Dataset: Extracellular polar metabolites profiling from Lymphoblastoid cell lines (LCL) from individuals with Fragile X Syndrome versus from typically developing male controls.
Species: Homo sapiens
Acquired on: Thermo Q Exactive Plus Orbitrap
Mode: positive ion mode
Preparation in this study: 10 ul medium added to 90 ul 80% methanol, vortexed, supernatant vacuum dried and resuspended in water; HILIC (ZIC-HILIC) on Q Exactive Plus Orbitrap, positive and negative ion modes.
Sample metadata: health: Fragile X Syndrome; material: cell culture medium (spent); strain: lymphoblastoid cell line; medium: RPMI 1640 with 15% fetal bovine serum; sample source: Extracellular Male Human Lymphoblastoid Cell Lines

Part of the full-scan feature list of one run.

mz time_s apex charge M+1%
74.097 5 1.3e7 - -
72.081 5 4.5e6 - -
88.076 8 3.2e6 - -
74.097 19 6.8e6 - -
88.076 19 3.3e6 - -
118.086 24 7.8e5 - -
112.087 24 7.2e5 - -
88.076 27 3.8e6 - -
111.092 31 2.2e6 - -
118.086 38 7.7e5 - -
98.072 43 8.2e5 - -
112.087 43 8.0e5 - -
74.097 48 4.4e6 - -
131.162 50 1.1e6 1 4
112.087 56 6.8e5 - -
98.072 56 6.7e5 - -
74.097 60 4.7e6 - -
118.086 61 8.5e5 - -
98.072 63 8.1e5 - -
88.076 69 4.2e6 - -
111.092 70 1.9e6 - -
118.086 72 8.7e5 - -
88.076 73 4.2e6 - -
73.077 86 1.1e6 - -
128.954 89 8.7e5 - -
96.081 95 8.4e5 - -
112.087 95 7.7e5 - -
88.076 98 4.6e6 - -
171.149 99 2.3e6 - -
98.072 101 8.8e5 - -
178.122 102 1.3e6 - -
128.953 102 8.4e5 - -
74.097 108 4.6e6 - -
111.092 110 2.2e6 - -
520.354 114 1.0e6 1 34
708.510 117 4.6e5 1 51
436.341 118 2.0e6 1 28
391.283 118 1.7e6 1 26
485.289 118 5.1e5 1 28
149.023 120 1.6e6 1 8
